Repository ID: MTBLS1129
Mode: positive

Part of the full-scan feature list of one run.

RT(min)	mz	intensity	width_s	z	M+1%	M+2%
10.58	144.984	1.7e6	2	1	3	45
10.58	103.956	1.0e6	2	1	1	41
10.58	147.103	3.4e4	1	-	-	-
10.58	124.088	3.3e5	6	-	-	-
10.58	493.312	8.1e4	3	1	20	4
10.58	537.341	7.9e4	3	1	25	4
10.58	449.289	6.5e4	3	1	21	-
10.58	581.367	6.4e4	2	1	29	6
10.58	413.266	5.4e4	2	1	20	-
10.58	405.260	4.7e4	2	1	20	-
10.58	625.391	4.6e4	2	1	30	-
10.59	165.113	3.2e4	1	-	-	-
10.59	850.552	4.8e5	1	1	36	9
10.59	725.554	4.6e5	1	1	31	-
10.59	848.540	2.9e5	1	1	35	-
10.59	876.570	1.9e5	1	1	35	-
10.59	878.582	1.9e5	1	1	32	-
10.59	798.540	1.6e5	1	1	26	-
10.59	824.550	7.8e4	1	-	-	-
10.59	247.167	6.9e4	1	-	-	-
10.59	826.565	6.3e4	1	1	22	-
10.59	349.184	5.3e4	2	1	13	-
10.59	828.549	4.6e4	2	-	-	-
10.59	261.130	3.4e4	2	-	-	-
10.59	305.157	3.2e4	2	-	-	-
10.60	782.565	2.4e6	2	1	36	-
10.60	780.551	1.8e6	2	1	38	-
10.60	810.596	1.5e6	2	1	31	11
10.60	808.582	1.2e6	1	1	33	-
10.60	806.566	5.9e5	2	1	39	-
10.60	754.537	3.1e5	2	1	33	-
10.60	832.578	2.3e5	2	1	33	-
10.60	756.548	1.3e5	2	-	-	-
10.60	768.576	1.3e5	2	1	19	-
10.60	804.552	1.2e5	2	1	40	-
10.60	782.851	8.4e4	1	-	-	-
10.60	834.592	8.0e4	2	1	27	-
10.60	766.574	6.4e4	1	-	-	-
10.60	282.907	5.7e4	1	-	-	-
10.60	780.831	5.6e4	1	-	-	-
10.60	764.546	5.1e4	2	1	45	-
10.60	830.561	2.8e4	2	-	-	-
10.60	784.581	1.1e6	2	1	34	-
10.60	214.918	3.1e5	2	1	4	-
10.60	704.571	1.9e5	3	1	44	-
10.60	760.863	1.5e5	2	-	-	-
10.60	758.849	1.3e5	2	-	-	-
10.60	255.945	1.1e5	2	-	-	-
10.60	794.594	8.3e4	2	-	-	-
10.60	730.540	6.8e4	2	-	-	-
10.60	239.966	6.1e4	2	-	-	-
10.60	742.556	5.8e4	2	-	-	-
10.60	344.873	5.0e4	1	-	-	-
10.60	836.611	5.0e4	2	1	39	-
10.60	706.534	4.7e4	2	1	40	-
10.60	844.534	4.6e4	1	1	23	-
10.60	791.559	3.6e4	2	2	65	-
10.60	793.070	3.5e4	1	1	53	-
10.60	198.939	3.4e4	2	-	-	-
10.60	474.833	3.4e4	1	-	-	-
10.60	842.523	3.2e4	2	1	54	-
10.60	779.052	3.2e4	2	2	122	-
10.60	424.774	3.2e4	3	2	55	-
10.60	786.881	2.9e4	1	-	-	-
10.61	760.586	4.4e6	2	1	31	6
10.61	758.567	4.0e6	2	1	34	-
10.61	786.600	1.8e6	2	1	35	-
10.61	788.615	1.7e6	2	1	34	7
10.61	703.573	6.1e5	2	1	32	13
10.61	732.555	5.9e5	2	1	33	24
10.61	399.768	2.9e5	2	2	41	-
10.61	478.330	2.8e5	2	1	22	4
10.61	398.762	2.5e5	2	2	43	-
10.61	746.595	1.8e5	2	1	37	15
10.61	744.587	1.3e5	2	1	44	-
10.61	371.265	1.3e5	2	2	39	-
10.61	412.776	1.3e5	2	2	44	-
10.61	413.785	1.2e5	2	2	48	-
10.61	504.344	1.1e5	2	1	26	-
10.61	772.611	8.9e4	2	1	35	110
10.61	724.519	8.3e4	2	-	-	-
10.61	411.770	7.7e4	2	2	43	-
10.61	506.359	7.6e4	2	1	22	-
10.61	814.634	7.1e4	2	1	37	-
10.61	813.679	6.4e4	2	-	-	-
10.61	770.607	6.0e4	2	1	42	-
10.61	184.072	6.0e4	2	-	-	-
10.61	750.535	5.7e4	2	-	-	-
10.61	385.754	5.7e4	2	2	40	-
10.61	319.195	5.3e4	2	-	-	-
10.61	391.776	4.4e4	2	2	48	-
10.61	321.211	3.8e4	2	-	-	-
10.61	232.927	3.7e4	2	-	-	-
10.61	718.574	3.6e4	3	1	49	41
10.61	392.779	3.4e4	2	-	-	-
10.61	464.747	3.4e4	2	2	48	-
10.61	463.743	3.0e4	2	2	48	-
10.61	362.235	2.9e4	2	-	-	-
10.61	271.916	5.0e4	2	-	-	-
10.62	139.987	2.7e5	4	1	5	36
